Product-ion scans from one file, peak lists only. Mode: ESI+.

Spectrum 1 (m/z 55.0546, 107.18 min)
M/Z: 53.939; 54.947; 54.976
abundance: 66; 100; 4

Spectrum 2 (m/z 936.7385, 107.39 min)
M/Z: 74.096; 88.110; 152.068; 212.085; 226.948; 253.030; 309.218; 385.205; 467.382; 538.231; 600.500; 626.606; 650.860; 655.504; 655.539; 723.505; 801.038; 811.587; 824.564; 835.490; 845.043; 848.536; 867.661; 869.631; 875.693; 876.710; 877.720; 936.729
abundance: 4; 17; 3; 5; 20; 5; 4; 5; 3; 3; 8; 3; 8; 7; 4; 4; 14; 7; 2; 9; 12; 9; 8; 3; 4; 32; 2; 100

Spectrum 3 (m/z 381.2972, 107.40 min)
M/Z: 57.071; 100.111; 123.116; 126.945; 133.087; 153.988; 190.110; 202.811; 227.146; 247.242; 287.011; 337.919; 349.036; 350.192; 381.295
abundance: 28; 18; 3; 7; 13; 19; 18; 12; 3; 2; 11; 7; 9; 7; 100

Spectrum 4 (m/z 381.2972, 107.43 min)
M/Z: 73.038; 82.064; 90.975; 175.149; 176.921; 183.082; 195.065; 232.080; 235.028; 251.868; 266.919; 301.289; 348.970; 378.734; 381.298
abundance: 60; 9; 6; 3; 29; 21; 9; 31; 8; 4; 15; 11; 16; 9; 100

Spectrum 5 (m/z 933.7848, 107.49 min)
M/Z: 46.064; 88.110; 100.112; 101.114; 123.114; 167.067; 226.948; 242.925; 419.104; 526.736; 575.500; 603.779; 613.464; 623.498; 625.755; 630.552; 631.552; 644.809; 651.530; 662.836; 730.769; 821.661; 861.740; 865.697; 877.053; 898.739; 918.045; 933.788
abundance: 3; 8; 10; 14; 4; 8; 17; 2; 4; 3; 3; 5; 2; 8; 2; 5; 5; 4; 2; 4; 2; 8; 3; 2; 2; 2; 2; 100

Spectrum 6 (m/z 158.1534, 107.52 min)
M/Z: 41.040; 46.029; 49.945; 52.948; 52.978; 55.934; 56.051; 56.966; 57.070; 57.935; 58.028; 58.065; 79.954; 80.949; 84.934; 84.946; 94.942; 96.936; 97.028; 97.941; 98.934; 98.961; 99.001
abundance: 10; 16; 15; 62; 1; 1; 9; 5; 20; 100; 1; 3; 5; 5; 6; 4; 2; 79; 3; 11; 3; 68; 2

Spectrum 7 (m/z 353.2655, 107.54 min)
M/Z: 64.978; 65.014; 67.052; 72.083; 90.092; 90.977; 96.921; 138.132; 149.133; 153.962; 156.975; 157.005; 200.956; 207.943; 235.088; 263.864; 263.936; 307.246; 310.078; 353.261
abundance: 57; 1; 13; 18; 26; 51; 63; 6; 18; 29; 28; 2; 4; 52; 20; 45; 1; 12; 18; 100

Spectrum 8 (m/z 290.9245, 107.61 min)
M/Z: 45.034; 57.072; 58.068; 60.045; 68.050; 74.057; 82.955; 83.958; 85.100; 90.975; 112.968; 113.974; 114.986; 118.084; 152.870; 154.884; 164.871; 168.865; 170.883; 180.865; 182.878; 184.898; 185.133; 198.875; 219.175; 226.860; 228.887; 242.246
abundance: 26; 25; 6; 21; 10; 8; 8; 11; 16; 6; 73; 15; 41; 10; 28; 23; 13; 49; 9; 27; 29; 45; 18; 18; 28; 6; 14; 100

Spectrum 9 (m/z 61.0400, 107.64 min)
M/Z: 43.017; 44.014; 44.050; 44.202; 46.061; 61.039
abundance: 18; 100; 34; 6; 23; 7

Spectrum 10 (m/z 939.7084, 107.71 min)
M/Z: 140.067; 141.070; 149.134; 175.112; 177.122; 302.211; 310.218; 317.208; 340.192; 388.862; 519.452; 532.841; 555.813; 593.452; 600.842; 604.528; 622.488; 637.472; 645.473; 645.547; 699.802; 804.539; 820.128; 871.679; 872.052; 876.836; 894.126; 939.703
abundance: 5; 5; 10; 4; 6; 2; 8; 3; 3; 3; 4; 3; 4; 3; 4; 7; 6; 2; 2; 2; 3; 3; 7; 6; 2; 3; 2; 100

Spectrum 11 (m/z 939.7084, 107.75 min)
M/Z: 46.066; 74.096; 81.067; 140.069; 183.095; 226.945; 272.205; 277.217; 309.222; 327.236; 528.406; 604.547; 617.517; 625.503; 640.507; 642.550; 645.464; 647.502; 658.865; 688.826; 698.520; 793.782; 804.564; 838.698; 871.665; 894.564; 921.876; 939.702
abundance: 2; 11; 2; 11; 2; 8; 2; 2; 2; 3; 7; 3; 4; 2; 4; 2; 3; 2; 2; 4; 5; 2; 1; 2; 5; 2; 4; 100

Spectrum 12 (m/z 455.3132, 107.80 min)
M/Z: 111.113; 161.906; 187.021; 187.084; 251.901; 273.795; 289.794; 310.118; 315.150; 318.784; 319.697; 319.733; 319.793; 320.792; 329.753; 339.834; 345.120; 409.773; 409.794; 410.790; 455.313
abundance: 3; 2; 13; 1; 1; 7; 5; 4; 4; 4; 1; 1; 6; 13; 3; 4; 3; 6; 8; 9; 100

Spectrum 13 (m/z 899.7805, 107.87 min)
M/Z: 41.038; 55.055; 83.082; 100.112; 101.113; 203.175; 226.948; 266.258; 471.374; 493.205; 521.732; 543.156; 615.492; 616.495; 619.516; 627.534; 631.065; 644.523; 683.300; 696.783; 696.844; 743.584; 748.637; 831.576; 832.480; 832.580; 851.719; 883.901
abundance: 2; 11; 2; 100; 7; 2; 5; 4; 3; 2; 2; 2; 2; 7; 2; 2; 2; 3; 2; 2; 2; 6; 2; 2; 3; 4; 2; 3

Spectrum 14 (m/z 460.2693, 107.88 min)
M/Z: 46.066; 91.050; 119.085; 122.095; 125.133; 134.043; 135.079; 136.085; 158.962; 177.115; 178.915; 195.922; 201.131; 217.040; 261.906; 272.955; 275.113; 323.841; 354.821; 356.841; 366.866; 384.867; 397.810; 415.197; 415.381; 427.817; 428.358; 428.819
abundance: 100; 6; 22; 4; 3; 8; 16; 5; 10; 1; 3; 3; 3; 2; 3; 4; 2; 6; 2; 2; 7; 1; 2; 2; 2; 8; 1; 5

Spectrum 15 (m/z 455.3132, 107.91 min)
M/Z: 67.054; 90.977; 131.017; 188.034; 189.041; 198.867; 223.907; 245.790; 274.794; 275.807; 288.133; 319.789; 319.888; 320.785; 329.168; 335.189; 348.866; 364.785; 364.868; 365.795; 391.208; 406.206; 408.789; 409.786; 455.313
abundance: 9; 20; 12; 5; 10; 7; 16; 3; 12; 14; 2; 15; 3; 11; 1; 3; 1; 9; 1; 3; 1; 1; 14; 17; 100

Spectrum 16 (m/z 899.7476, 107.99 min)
M/Z: 75.098; 97.104; 100.112; 101.115; 158.963; 226.949; 277.207; 377.270; 498.897; 500.280; 519.435; 521.461; 523.464; 547.478; 589.346; 603.524; 604.543; 614.471; 615.474; 737.547; 831.554; 832.574; 833.589; 851.686; 857.581; 879.380; 881.076; 899.758
abundance: 12; 3; 57; 8; 7; 14; 8; 5; 5; 4; 5; 4; 4; 5; 3; 4; 4; 4; 7; 3; 6; 21; 3; 5; 3; 3; 4; 100

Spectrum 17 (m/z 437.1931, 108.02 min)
M/Z: 46.064; 59.050; 90.976; 119.954; 123.077; 233.943; 237.082; 240.076; 279.102; 287.917; 303.117; 316.781; 339.282; 361.796; 368.807; 386.846; 399.071; 404.365; 437.191
abundance: 1; 9; 4; 2; 3; 1; 2; 2; 2; 2; 2; 3; 2; 5; 2; 8; 2; 2; 100

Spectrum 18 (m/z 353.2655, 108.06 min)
M/Z: 41.039; 71.088; 73.040; 90.976; 97.102; 99.079; 100.110; 113.961; 133.083; 133.118; 151.109; 161.062; 181.060; 187.019; 191.180; 208.960; 260.878; 265.137; 290.120; 293.079; 307.262; 308.980; 309.280; 351.025; 353.266
abundance: 13; 6; 51; 72; 30; 23; 16; 30; 40; 2; 14; 23; 4; 17; 21; 15; 14; 32; 28; 31; 31; 12; 7; 4; 100

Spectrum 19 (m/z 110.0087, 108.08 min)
M/Z: 55.055; 65.038; 68.983; 69.933; 69.958
abundance: 72; 50; 100; 41; 3

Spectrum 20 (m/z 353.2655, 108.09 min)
M/Z: 72.082; 73.031; 80.947; 90.094; 90.975; 111.117; 117.959; 138.026; 195.936; 214.859; 224.889; 267.153; 274.976; 293.082; 296.133; 302.805; 308.264; 309.273; 310.338; 321.201; 334.778; 337.216
abundance: 21; 4; 77; 13; 21; 100; 41; 19; 27; 24; 10; 49; 28; 5; 30; 57; 39; 22; 10; 31; 11; 41

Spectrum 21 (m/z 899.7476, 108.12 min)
M/Z: 55.053; 100.113; 101.114; 139.062; 139.144; 226.948; 288.923; 502.337; 517.423; 521.458; 592.788; 606.550; 615.494; 627.487; 643.486; 700.580; 710.644; 754.606; 781.619; 785.581; 831.573; 832.568; 832.593; 833.691; 842.517; 851.689; 851.716; 899.749
abundance: 3; 43; 11; 4; 2; 5; 2; 2; 1; 2; 1; 1; 4; 1; 1; 1; 5; 2; 2; 2; 3; 4; 3; 3; 5; 3; 2; 100

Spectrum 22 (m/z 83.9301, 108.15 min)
M/Z: 41.038; 42.034; 42.060; 43.053; 51.940; 55.053; 55.944; 56.050; 67.936
abundance: 13; 48; 2; 11; 100; 19; 24; 45; 23

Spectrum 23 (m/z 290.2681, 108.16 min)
M/Z: 41.039; 46.066; 56.049; 59.049; 74.059; 82.959; 90.977; 100.073; 112.970; 114.875; 114.985; 122.079; 152.870; 153.892; 168.867; 172.864; 184.857; 184.897; 198.877; 214.912; 217.800; 219.171; 228.230; 229.918; 242.248; 244.266; 272.265; 290.267
abundance: 8; 11; 41; 17; 18; 24; 10; 11; 16; 7; 6; 5; 22; 4; 21; 6; 6; 35; 24; 11; 2; 8; 13; 2; 61; 2; 3; 100

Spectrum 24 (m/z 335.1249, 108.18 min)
M/Z: 109.063; 117.067; 125.059; 135.024; 135.071; 219.049; 242.863; 253.233; 303.139; 335.121
abundance: 13; 24; 46; 100; 4; 22; 54; 21; 15; 58

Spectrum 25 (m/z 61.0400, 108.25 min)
M/Z: 44.014; 44.050; 45.057; 45.087; 46.059
abundance: 100; 18; 7; 1; 3

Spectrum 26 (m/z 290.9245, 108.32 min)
M/Z: 57.070; 58.066; 74.059; 80.943; 82.945; 82.957; 85.100; 88.074; 112.967; 114.983; 123.082; 144.991; 152.872; 164.871; 168.865; 170.906; 179.067; 180.865; 182.881; 184.863; 184.898; 198.879; 213.862; 219.172; 228.882; 242.245; 249.184; 272.257
abundance: 33; 23; 20; 31; 12; 60; 11; 57; 51; 26; 21; 20; 37; 11; 59; 20; 19; 14; 41; 11; 36; 71; 13; 18; 30; 100; 29; 11

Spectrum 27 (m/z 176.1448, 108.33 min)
M/Z: 44.050; 72.080; 100.113; 116.089; 116.121; 118.120; 134.070; 144.120; 158.059; 176.141
abundance: 43; 100; 63; 25; 1; 36; 11; 32; 20; 21

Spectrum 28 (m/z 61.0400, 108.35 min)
M/Z: 43.019; 44.014; 45.056; 45.089; 46.060
abundance: 24; 100; 54; 2; 13

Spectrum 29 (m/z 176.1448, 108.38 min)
M/Z: 44.049; 59.031; 70.963; 72.081; 84.960; 100.113; 118.121; 143.860; 143.897; 144.118; 144.150; 149.018
abundance: 37; 56; 22; 100; 21; 47; 21; 29; 1; 24; 1; 5

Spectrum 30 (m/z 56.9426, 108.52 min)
M/Z: 41.025; 41.039; 56.941
abundance: 14; 65; 100

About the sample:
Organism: Homo sapiens
Instrument: 6545 Q-TOF LC/MS
Study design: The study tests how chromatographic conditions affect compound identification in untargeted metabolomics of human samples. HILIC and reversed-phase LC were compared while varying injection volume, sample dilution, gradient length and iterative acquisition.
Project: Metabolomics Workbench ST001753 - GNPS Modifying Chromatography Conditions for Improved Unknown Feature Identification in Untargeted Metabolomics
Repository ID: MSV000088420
